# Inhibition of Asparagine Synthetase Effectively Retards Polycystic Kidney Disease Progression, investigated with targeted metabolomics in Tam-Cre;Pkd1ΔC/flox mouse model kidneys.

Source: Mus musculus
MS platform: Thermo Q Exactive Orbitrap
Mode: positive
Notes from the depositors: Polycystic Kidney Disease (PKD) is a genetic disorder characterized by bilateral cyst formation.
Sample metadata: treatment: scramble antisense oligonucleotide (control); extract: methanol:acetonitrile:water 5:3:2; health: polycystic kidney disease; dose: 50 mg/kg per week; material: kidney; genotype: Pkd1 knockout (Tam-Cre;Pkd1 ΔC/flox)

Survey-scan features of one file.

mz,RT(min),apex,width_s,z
324.274,2.25,6.8e4,1,-
169.108,2.25,6.7e4,2,-
548.275,2.26,1.3e5,2,-
68.049,2.26,1.1e5,4,-
181.108,2.26,9.4e4,9,-
422.732,2.26,9.0e4,4,-
129.128,2.26,7.6e4,1,-
263.222,2.26,7.1e4,1,-
164.101,2.26,7.0e4,3,-
814.632,2.26,6.9e4,2,-
299.258,2.26,2.5e5,1,-
397.725,2.26,2.0e5,4,-
290.610,2.26,1.9e5,2,2
281.247,2.26,1.6e5,2,-
322.184,2.26,1.5e5,1,-
152.995,2.26,7.2e4,10,-
559.393,2.26,7.0e4,2,-
816.704,2.26,6.0e4,2,-
111.020,2.27,1.5e6,5,-
193.122,2.27,5.7e5,1,-
274.184,2.27,4.9e5,1,-
466.329,2.27,2.7e5,5,1
776.559,2.27,2.6e5,18,-
788.522,2.27,2.2e5,7,1
773.531,2.27,1.7e5,8,-
470.384,2.27,1.6e5,2,1
408.293,2.27,1.5e5,2,-
149.060,2.27,1.4e5,1,-
366.336,2.27,1.3e5,3,-
85.171,2.27,1.2e5,12,-
468.390,2.27,6.9e4,2,-
858.601,2.27,6.6e4,5,-
182.009,2.27,8.3e5,1,-
410.732,2.27,3.5e5,2,2
111.522,2.27,1.7e5,2,-
199.169,2.27,9.0e4,4,-
67.042,2.27,8.4e4,22,-
433.265,2.27,6.6e4,9,-
244.227,2.28,1.1e6,1,1
537.380,2.28,1.4e5,2,-
